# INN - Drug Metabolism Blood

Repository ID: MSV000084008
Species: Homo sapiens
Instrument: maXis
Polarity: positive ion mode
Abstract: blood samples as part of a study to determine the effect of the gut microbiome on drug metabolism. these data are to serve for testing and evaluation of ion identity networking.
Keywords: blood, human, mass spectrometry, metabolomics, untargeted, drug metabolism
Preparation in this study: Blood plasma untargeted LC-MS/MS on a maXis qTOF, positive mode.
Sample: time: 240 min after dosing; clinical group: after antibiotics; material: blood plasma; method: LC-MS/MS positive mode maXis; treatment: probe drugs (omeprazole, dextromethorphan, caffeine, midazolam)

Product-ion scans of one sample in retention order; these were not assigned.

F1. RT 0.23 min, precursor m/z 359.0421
strong (>30%): 359.0434
medium (5-30%): 269.0472 232.8927 96.9195 204.0225 132.0004 199.9909 257.0507
weak (<5%): 301.0336 287.0576

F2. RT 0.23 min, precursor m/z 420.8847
strong (>30%): 381.0286 375.0077
medium (5-30%): 359.0412 80.9482 383.0291 382.0138 191.0382 226.9463 199.9886 384.0420

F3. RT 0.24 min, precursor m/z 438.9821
strong (>30%): 403.0050
medium (5-30%): 80.9474 381.0238 404.0103 256.8224 164.9310 82.9443 207.0147 254.8262 258.8144

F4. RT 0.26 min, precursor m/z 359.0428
strong (>30%): 359.0428
medium (5-30%): 269.0481 301.0370 287.0634 199.9905
weak (<5%): 255.0374 243.0327 315.0513 204.0229 138.0533

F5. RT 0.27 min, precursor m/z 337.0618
strong (>30%): 337.0621
medium (5-30%): 204.0247 279.0567
weak (<5%): 247.0678 203.0751 146.0182 182.0408 217.0571 138.0512 178.0060

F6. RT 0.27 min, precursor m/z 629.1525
strong (>30%): 337.0607
medium (5-30%): 315.0787 338.0634 629.1522
weak (<5%): 339.0655 204.0228 316.0830 359.0450

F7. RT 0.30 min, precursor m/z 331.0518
strong (>30%): 331.0540
medium (5-30%): 287.0561 305.0667 269.0432 225.0542 211.0695 138.0195 243.0648
weak (<5%): 207.0515 279.0810

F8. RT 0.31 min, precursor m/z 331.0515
strong (>30%): 331.0545
medium (5-30%): 287.0547 305.0636 243.0657 261.0749 225.0571 269.0454
weak (<5%): 288.0658 251.0343 244.0690

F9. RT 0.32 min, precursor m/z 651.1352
strong (>30%): 315.0799 359.0426
medium (5-30%): 651.1394 316.0800 269.0469 360.0522
weak (<5%): 337.0637 317.0853 257.0729 293.0973

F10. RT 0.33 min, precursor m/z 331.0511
strong (>30%): 331.0534
medium (5-30%): 225.0534 287.0509 243.0645 269.0400 305.0640 288.0482 150.0588
weak (<5%): 138.0115 288.1573

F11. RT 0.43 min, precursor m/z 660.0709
strong (>30%): 315.0804
medium (5-30%): 316.0797 547.0563 386.9986 133.0966 388.9942 313.1124 369.0016 545.1021 523.0886

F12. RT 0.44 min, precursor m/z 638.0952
strong (>30%): 293.1007
medium (5-30%): 160.0587 294.0986 294.1536 349.0539 412.9694 249.1066 292.9154 295.1069
weak (<5%): 178.0581

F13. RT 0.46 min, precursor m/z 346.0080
strong (>30%): 302.0228 346.0102 112.0977
medium (5-30%): 165.0535 224.0926 100.9560 157.0069 182.0821 261.0126 186.0438

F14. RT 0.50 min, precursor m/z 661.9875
strong (>30%): 315.0800
medium (5-30%): 316.0866 622.0293 660.0531 659.9837 331.9590 526.4460 317.0364 353.0490 583.0374

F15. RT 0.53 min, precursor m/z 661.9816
strong (>30%): 315.0807 659.9864
medium (5-30%): 622.0378 528.0447 316.0790 339.0427 637.8104 260.0212 548.9015 585.9615

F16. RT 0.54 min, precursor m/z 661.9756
strong (>30%): 315.0805 659.9890
medium (5-30%): 316.0841 622.0101 374.9987 491.9098 212.9078 232.9232 491.5457 626.6971

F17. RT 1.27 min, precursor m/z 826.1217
strong (>30%): 622.0280 205.0963 623.0264
medium (5-30%): 188.0719 160.0953 603.7635 557.9970 624.0267 249.0683 189.0794

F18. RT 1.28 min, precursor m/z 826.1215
strong (>30%): 622.0322 205.0965
medium (5-30%): 188.0688 623.0287 713.3840
weak (<5%): 681.3376 638.0094 624.0358 622.9201 227.0804

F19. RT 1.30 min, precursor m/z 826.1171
strong (>30%): 622.0269 205.0963 188.0694
medium (5-30%): 644.0174 623.0294 645.0128 752.7567 695.7592 189.0739
weak (<5%): 706.8221

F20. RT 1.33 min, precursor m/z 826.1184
strong (>30%): 622.0311 205.0965
medium (5-30%): 188.0712 623.0415
weak (<5%): 645.0060 470.8629 206.0985 621.9415 400.9588 684.7581

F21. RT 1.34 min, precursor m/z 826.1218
strong (>30%): 622.0325 205.0965
medium (5-30%): 188.0710 623.0351 540.0062
weak (<5%): 777.5773 384.9699 622.1732 702.9028 665.8486

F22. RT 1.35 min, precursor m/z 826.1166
strong (>30%): 622.0298
medium (5-30%): 205.0972 188.0690 623.0342
weak (<5%): 207.1008 249.0621 621.9672 206.1005 715.1699 614.0455

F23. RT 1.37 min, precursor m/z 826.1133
strong (>30%): 622.0280 205.0970
medium (5-30%): 188.0714 623.0396 644.0361 393.9757
weak (<5%): 249.0571 189.0686 624.0253 83.0217

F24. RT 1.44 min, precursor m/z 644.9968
strong (>30%): 521.3832 134.9948 567.9427 440.9952 605.7476 309.6657 374.7982 496.9138 466.8538 576.8184

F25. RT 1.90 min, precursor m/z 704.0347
strong (>30%): 644.0142
medium (5-30%): 645.0132 288.9348 578.8676 400.6910 594.8539 698.8151 643.4265 600.3467 311.0091

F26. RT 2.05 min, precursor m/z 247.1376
strong (>30%): 188.0697
medium (5-30%): 146.0565 184.0755 170.0473 224.9208
weak (<5%): 189.0704

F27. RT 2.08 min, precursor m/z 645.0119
strong (>30%): 645.0147 466.1159 622.0671 331.0009 440.8828 444.4623 369.9614
medium (5-30%): 506.8756 546.7953 515.9448

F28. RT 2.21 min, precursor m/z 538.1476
strong (>30%): 198.0582 168.1046
medium (5-30%): 538.1479 199.0564 165.0661 180.0478 433.3846 152.1015 503.0467 413.0171

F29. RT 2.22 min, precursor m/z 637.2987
strong (>30%): 637.2955 258.1833
medium (5-30%): 259.1933 487.2357 185.0566 369.1413 526.7865 435.9664 537.7688 529.5000

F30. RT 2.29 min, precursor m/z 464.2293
strong (>30%): 464.2274
medium (5-30%): 262.9274 403.4264 366.0327 268.9629 346.9514 449.2181 186.1267 233.0974 262.0681

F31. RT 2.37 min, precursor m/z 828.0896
strong (>30%): 828.0832
medium (5-30%): 209.0913 644.0073 822.9006 676.0445 825.3912 661.3329 697.7947 704.0512 226.9504

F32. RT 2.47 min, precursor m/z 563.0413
strong (>30%): 293.0136
medium (5-30%): 314.9939 294.0083 490.8090 367.1682 191.0768 295.0087 363.0091 293.8174 311.0247

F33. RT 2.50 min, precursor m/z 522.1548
strong (>30%): 522.1556
medium (5-30%): 374.0872 347.1239 331.0497 198.0564 328.1066 448.9756 438.8822 346.1158 329.0190

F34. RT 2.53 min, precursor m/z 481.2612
strong (>30%): 481.2635
medium (5-30%): 232.9848 416.7242 167.0085 293.0107 440.8480 442.9242 203.0771 384.9797 475.9779

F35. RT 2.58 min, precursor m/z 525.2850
strong (>30%): 525.2875
medium (5-30%): 466.0680 372.9717 167.0868 329.1657 449.1165 374.0913 523.5477 412.2046 337.9612

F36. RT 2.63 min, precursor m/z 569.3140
strong (>30%): 569.3141
medium (5-30%): 566.5644 567.2241 229.0008 538.0419 426.2179 456.7582 538.9419 326.2146 356.0954

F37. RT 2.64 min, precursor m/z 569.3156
strong (>30%): 569.3118
medium (5-30%): 507.0777 508.1222 127.0864 463.4684 485.9749 369.9348 269.9431 200.1012 361.0944

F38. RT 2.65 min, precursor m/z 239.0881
strong (>30%): 239.0912
medium (5-30%): 192.1038 184.8025
weak (<5%): 179.0354 179.1067 149.0384

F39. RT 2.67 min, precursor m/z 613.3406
strong (>30%): 437.1175 418.7791 133.0867 390.7215 395.1697 404.9391 287.1316 324.9969 524.9657 573.2775

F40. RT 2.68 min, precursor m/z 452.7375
strong (>30%): 263.1391
medium (5-30%): 408.2256 347.1960 292.1636 331.1343 397.0700 356.2077 299.1395 452.7398 320.0387

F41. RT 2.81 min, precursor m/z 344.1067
strong (>30%): 344.1087
medium (5-30%): 198.0618 302.0435 311.0709 95.0865 135.1203 261.0191 267.0412 286.1345 283.0831

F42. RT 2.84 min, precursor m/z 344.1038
strong (>30%): 344.1055
medium (5-30%): 153.1352 181.0445 227.8668 298.9827 129.0551 283.0563 143.9988 151.0972 230.0389

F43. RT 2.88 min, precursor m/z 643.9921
strong (>30%): 448.3113 483.9125 323.2747 83.0191 576.8531 619.8482 493.4402 498.9800 507.8014 622.8243

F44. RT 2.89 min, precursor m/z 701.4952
strong (>30%): 644.0122 701.4919
medium (5-30%): 226.1435 570.9142 319.1385 426.7717 586.3915 573.3657 299.1417 651.3378

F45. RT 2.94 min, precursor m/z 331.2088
strong (>30%): 331.2085
medium (5-30%): 269.1250 149.0757 138.0562 329.1241 252.1590 254.8676 205.1588 253.2046 242.9197

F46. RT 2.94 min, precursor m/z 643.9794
strong (>30%): 587.2484 188.8256 374.8093 440.4347 602.2445 481.1787 318.8667 433.9099 553.3764 562.2156

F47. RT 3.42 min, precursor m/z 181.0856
strong (>30%): 181.0833
medium (5-30%): 152.0445 153.0473 121.0272 105.0356 135.0446 158.0397 164.0773 95.0834 159.9477

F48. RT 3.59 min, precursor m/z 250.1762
strong (>30%): 250.1772
medium (5-30%): 143.0172 216.9238 233.1190 188.9182 188.1422 209.9672 229.9588

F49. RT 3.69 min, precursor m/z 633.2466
strong (>30%): 299.1354 457.8566 560.4630 439.2552 256.1279 300.9937 304.1459 459.7890 123.0013 455.2137

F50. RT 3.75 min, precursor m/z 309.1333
strong (>30%): 309.1330
medium (5-30%): 179.9981 178.9455 168.8579 244.9722 207.0993 176.9154 265.8521 283.8479 291.1980

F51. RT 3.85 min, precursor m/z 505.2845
strong (>30%): 329.2444
medium (5-30%): 333.8710 329.2891 462.4522 329.2005 330.2570 443.1978 447.6674 245.9202 414.8893

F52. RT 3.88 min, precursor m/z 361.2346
strong (>30%): 361.2330
medium (5-30%): 155.9534 187.0421 139.0395 343.2342 353.4143 337.8691 359.1353 359.2515 189.9960

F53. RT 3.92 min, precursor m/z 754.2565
strong (>30%): 584.2617 299.1412
medium (5-30%): 468.1245 585.2747 286.1310 450.1109 736.2343 488.2502 735.8193 732.9684

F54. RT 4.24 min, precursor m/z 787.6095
strong (>30%): 184.0728
medium (5-30%): 785.6515 164.0372 525.3773 574.9086 651.3033 506.2344 516.9522 744.9556
weak (<5%): 249.1238

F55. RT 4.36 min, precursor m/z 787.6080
strong (>30%): 184.0718
medium (5-30%): 787.5970
weak (<5%): 211.1510 186.0729 190.8978 185.0789 611.3230 699.1208 705.2441 785.5702

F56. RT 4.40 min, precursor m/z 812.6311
strong (>30%): 184.0721
medium (5-30%): 185.0719 540.2111 696.1328 810.9820 789.8683 217.0872 259.1144 577.3143 344.2046

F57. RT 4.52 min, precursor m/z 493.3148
strong (>30%): 493.3156
medium (5-30%): 453.8057 429.7055 422.3922 227.0712 426.4341 408.9758 427.7223 194.9352 315.0132

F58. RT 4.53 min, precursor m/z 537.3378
strong (>30%): 537.3349
medium (5-30%): 156.9972 209.9569 167.9731 334.0658 454.7058 156.8897 346.9839 515.5067 270.1877

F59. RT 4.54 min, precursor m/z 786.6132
strong (>30%): 184.0719 786.6016
medium (5-30%): 185.0744
weak (<5%): 762.4671 678.0581 317.8056 183.8291 276.1324 692.9358 129.1066

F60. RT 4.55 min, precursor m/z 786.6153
strong (>30%): 184.0729
medium (5-30%): 185.0768
weak (<5%): 186.0744 491.5420 252.0434 717.5945 243.1348 104.1067 758.9339 774.4546

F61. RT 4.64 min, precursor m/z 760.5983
strong (>30%): 184.0726
medium (5-30%): 185.0820 557.2950 757.0610 705.5665 697.9486 758.5627 272.1470 170.9791 558.0513

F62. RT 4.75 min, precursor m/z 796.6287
strong (>30%): 184.0729
medium (5-30%): 796.6203 715.9666 526.9727 196.0655 674.8285 690.8062 402.2654 398.1710 581.7421

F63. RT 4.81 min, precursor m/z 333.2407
strong (>30%): 333.2409
medium (5-30%): 255.9152 308.1817 244.1657 249.0242 124.0368 331.2112 331.2706 308.8947 331.3053

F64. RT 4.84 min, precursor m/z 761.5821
strong (>30%): 184.0730
medium (5-30%): 761.5882 185.0778 759.6287
weak (<5%): 758.5665 587.8757 471.6964 266.2882 546.1318 561.0025

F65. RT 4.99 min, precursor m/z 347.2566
strong (>30%): 347.2581
medium (5-30%): 218.9618 112.0990 322.1364 328.2755 293.0274 216.8273 143.9731 117.0872 216.9294

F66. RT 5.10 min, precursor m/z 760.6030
strong (>30%): 184.0726
medium (5-30%): 185.0768 758.5771
weak (<5%): 187.0837 300.7845 496.3570 717.9830 448.9618 703.6316 753.1039

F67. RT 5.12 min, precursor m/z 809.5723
strong (>30%): 184.0733
weak (<5%): 749.4960 185.0765 625.5175 146.9815 603.5283 186.0849 626.5823

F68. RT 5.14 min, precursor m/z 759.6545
strong (>30%): 184.0733
weak (<5%): 185.0742 595.8213 307.2349 337.2576 427.2583 184.0352 144.1199 186.0738 492.3576

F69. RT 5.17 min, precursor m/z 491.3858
strong (>30%): 489.3539
medium (5-30%): 147.1152 489.3089 173.1155 447.3139 149.0942 475.3804 313.2241 457.3634 448.0459

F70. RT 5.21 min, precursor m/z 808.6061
strong (>30%): 184.0727
medium (5-30%): 185.0766
weak (<5%): 146.9834 625.5253 749.4964 626.5157 625.5708

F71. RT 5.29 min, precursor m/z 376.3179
strong (>30%): 376.3182
medium (5-30%): 248.2438 339.1732 184.0735 143.9987
weak (<5%): 255.0867 321.1778 202.9903 206.9024 332.8315

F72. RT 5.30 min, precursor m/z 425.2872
strong (>30%): 425.2876
medium (5-30%): 184.0673 203.0246 339.1586 297.1808 239.0611 137.0952 225.0477 203.1759 417.3261

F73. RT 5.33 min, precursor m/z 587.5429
strong (>30%): 506.3586 585.4058 215.0424 503.2685 503.3260 576.8763 197.1087 264.2634 395.1645 422.2565

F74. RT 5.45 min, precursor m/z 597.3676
strong (>30%): 391.2007
medium (5-30%): 373.1892 393.2000 597.3678 392.2058 595.5356 375.1897 371.1673 595.3687 389.1965

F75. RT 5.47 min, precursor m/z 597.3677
strong (>30%): 391.1971 595.5427 597.3658
medium (5-30%): 393.1955 373.1887 184.0730 375.1851 281.2436 392.2066 392.1827

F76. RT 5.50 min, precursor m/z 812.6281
strong (>30%): 184.0733
medium (5-30%): 812.6179
weak (<5%): 185.0756 810.5951 809.5866 808.5868 186.0801 124.9990

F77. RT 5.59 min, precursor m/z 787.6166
strong (>30%): 184.0730
medium (5-30%): 787.6066
weak (<5%): 185.0757 785.6458 124.9985 186.0785

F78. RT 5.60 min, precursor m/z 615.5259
strong (>30%): 281.2473 299.2646 613.4473 575.3231 434.2950
medium (5-30%): 337.2342 339.2528 577.3322 269.1302 613.2847

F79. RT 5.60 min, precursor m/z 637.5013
strong (>30%): 635.4630 635.3076 634.4785 541.6897 133.0817 606.3552 635.3626 616.3886 155.0701 354.2320

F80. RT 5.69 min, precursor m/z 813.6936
strong (>30%): 184.0728
medium (5-30%): 813.6879
weak (<5%): 185.0759 811.6726 810.5934 186.0783 811.5994

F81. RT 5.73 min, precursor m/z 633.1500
strong (>30%): 633.1514
medium (5-30%): 631.4224 357.0669 447.1204 373.1037 223.0634
weak (<5%): 283.0494 356.0836 371.1059 281.0457

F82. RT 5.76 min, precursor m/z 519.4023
strong (>30%): 519.3984 239.1600
medium (5-30%): 517.3947 240.1783 301.2172 304.2357 293.2142 303.2303 237.1458 321.2369

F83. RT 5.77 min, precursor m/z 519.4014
strong (>30%): 519.4020 239.1622
medium (5-30%): 517.3971 240.1637 303.2298 377.2721 293.2166 237.1428 505.4262 503.4136

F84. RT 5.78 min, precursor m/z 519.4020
strong (>30%): 239.1630 519.4065
medium (5-30%): 303.2294 240.1663 517.3940 237.1491 304.2327 391.3659
weak (<5%): 503.4125 355.0456

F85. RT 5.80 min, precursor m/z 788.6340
strong (>30%): 184.0730
medium (5-30%): 786.6021 185.0765
weak (<5%): 785.6450 125.0000 617.4728

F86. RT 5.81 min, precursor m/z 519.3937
strong (>30%): 519.4008 239.1646 303.2291 517.3770
medium (5-30%): 240.1682 279.2353 209.1574 367.0374 293.2551 357.0257

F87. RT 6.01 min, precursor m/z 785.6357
strong (>30%): 184.0727
weak (<5%): 185.0759 619.4904 782.5771 125.0008 781.6178 783.5675

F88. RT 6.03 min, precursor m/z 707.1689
strong (>30%): 707.1689 184.0726
medium (5-30%): 703.5698 447.1205 357.0662 704.5839 223.0664 355.0713 373.1060 343.2227

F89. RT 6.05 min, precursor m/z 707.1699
strong (>30%): 707.1667 184.0731
medium (5-30%): 373.0946 372.1053 703.5837 355.0724 704.5917 357.0645 374.1045 185.0716

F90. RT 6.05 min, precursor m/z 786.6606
strong (>30%): 184.0728
medium (5-30%): 185.0768
weak (<5%): 124.9989 784.5903 186.0787

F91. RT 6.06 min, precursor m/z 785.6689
strong (>30%): 184.0731
medium (5-30%): 185.0765
weak (<5%): 124.9987 781.6325 783.5638 782.5656

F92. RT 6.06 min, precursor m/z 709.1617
strong (>30%): 707.1703
medium (5-30%): 184.0735 647.5595 663.4342 647.5020 361.7289 184.0549 577.3802 677.1950 496.2564

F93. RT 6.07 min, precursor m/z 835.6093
strong (>30%): 184.0725
medium (5-30%): 651.5344 833.6547 775.5154 776.5314 776.5861 146.9808 832.5807 653.6068 575.4992

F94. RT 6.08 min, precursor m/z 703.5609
strong (>30%): 184.0728
medium (5-30%): 371.1054 701.5336 185.0753 429.0945 560.5401 223.0636
weak (<5%): 80.9449 316.1934 149.1377

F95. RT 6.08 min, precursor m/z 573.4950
strong (>30%): 573.4990
medium (5-30%): 95.0123 95.0856 171.1202 540.1587 305.2314 570.1959 540.3340 288.8562 280.8932

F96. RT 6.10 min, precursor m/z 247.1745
strong (>30%): 124.0860
medium (5-30%): 80.9485 148.0863 206.1390 190.0981 124.0344 189.1111
weak (<5%): 125.0807 132.9640

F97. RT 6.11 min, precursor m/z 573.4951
strong (>30%): 573.4990
medium (5-30%): 321.2416 503.1263 471.0273 115.9642 126.1307 247.1710 270.1992 158.0511 197.0459

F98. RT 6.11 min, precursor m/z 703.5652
strong (>30%): 184.0730
medium (5-30%): 703.5757 701.5450 185.0739 315.1918 124.9948 371.1118 647.1854
weak (<5%): 701.8416 80.9475

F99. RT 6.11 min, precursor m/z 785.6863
strong (>30%): 184.0728
medium (5-30%): 185.0779
weak (<5%): 125.0002 782.6102 781.6229 783.5621 166.0628 598.5657

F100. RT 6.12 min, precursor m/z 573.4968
strong (>30%): 573.4917
medium (5-30%): 80.9476 361.0260 417.1412 286.7479 441.9529 394.8716 287.2260 294.8090 402.6949

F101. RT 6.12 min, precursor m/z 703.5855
strong (>30%): 184.0733
medium (5-30%): 701.5480 371.0956
weak (<5%): 333.2021 299.0636 663.4592 185.0744 98.9829 668.6789 369.3532

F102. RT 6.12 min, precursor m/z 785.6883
strong (>30%): 184.0729
medium (5-30%): 185.0762
weak (<5%): 124.9990 782.5585 781.6369 166.0635

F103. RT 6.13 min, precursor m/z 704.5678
strong (>30%): 184.0716
medium (5-30%): 701.5399 702.5677 495.2654
weak (<5%): 236.2474 200.8580 80.9507 244.8391 451.7308 372.0896

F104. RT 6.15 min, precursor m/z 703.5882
strong (>30%): 184.0729
medium (5-30%): 701.5554 185.0761
weak (<5%): 211.0910 138.9790 267.0040 647.5377 700.5664 184.0056 344.7706

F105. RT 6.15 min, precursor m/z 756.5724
strong (>30%): 184.0720
medium (5-30%): 185.0741
weak (<5%): 124.9994 381.3407 742.6347 442.6913 420.3285 453.8646

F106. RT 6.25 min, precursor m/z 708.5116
strong (>30%): 663.4605 607.3936 495.2633 664.4549 551.3357
medium (5-30%): 80.9438 708.5124 184.0714 185.0744 439.2008

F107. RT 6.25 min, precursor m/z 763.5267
strong (>30%): 184.0725
medium (5-30%): 760.5917 101.0703 759.6347 760.6397 185.0745
weak (<5%): 761.5909 761.6285 647.5551 709.5229

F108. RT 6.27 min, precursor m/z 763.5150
strong (>30%): 184.0721
medium (5-30%): 101.0707 760.6289 761.5904 759.6357
weak (<5%): 185.0766 759.5676 102.0739 100.1118 347.0778

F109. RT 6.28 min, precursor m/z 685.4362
strong (>30%): 685.4353
weak (<5%): 315.1996

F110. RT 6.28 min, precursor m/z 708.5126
strong (>30%): 663.4506 551.3293 607.3916 184.0723 608.3943 708.5158 495.2665 664.4512
medium (5-30%): 496.2693 552.3196

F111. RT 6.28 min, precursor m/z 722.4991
strong (>30%): 685.4365
medium (5-30%): 686.4379 663.4507 607.3868
weak (<5%): 664.4613 608.3889 551.3349 184.0702 495.2651 665.4533

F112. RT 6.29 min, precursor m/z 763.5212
strong (>30%): 184.0719 101.0703
medium (5-30%): 759.6386 760.6370 760.5911 761.5831 185.0761
weak (<5%): 761.6490 468.2746 270.8390

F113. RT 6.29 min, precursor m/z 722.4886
strong (>30%): 685.4362 686.4393
medium (5-30%): 663.4548 607.3906 551.3287 184.0732 664.4543
weak (<5%): 361.2727 495.2659 608.3914

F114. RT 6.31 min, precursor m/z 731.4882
strong (>30%): 687.4419 686.4352 184.0715 688.4375
medium (5-30%): 731.4932 551.3279 690.4559 685.4274 704.4442 352.7998

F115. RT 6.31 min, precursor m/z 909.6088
strong (>30%): 247.1649 124.0850
medium (5-30%): 685.4405 344.7668 686.4479 246.2343 884.9542 107.9664 305.9775 307.9900

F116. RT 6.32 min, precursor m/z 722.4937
strong (>30%): 685.4366
medium (5-30%): 686.4406 663.4528 664.4579 607.4039
weak (<5%): 551.3295 552.3265 495.2680 666.4816 440.2041

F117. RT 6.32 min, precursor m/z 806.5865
strong (>30%): 184.0730
medium (5-30%): 185.0771 625.5149 804.5648 748.5596 749.5087
weak (<5%): 146.9823 751.5271 749.5565 627.5350

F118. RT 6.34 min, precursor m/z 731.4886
strong (>30%): 687.4451 686.4406
medium (5-30%): 688.4538 184.0741 391.1868 589.5274 300.7997 142.1680 687.5257 564.2714
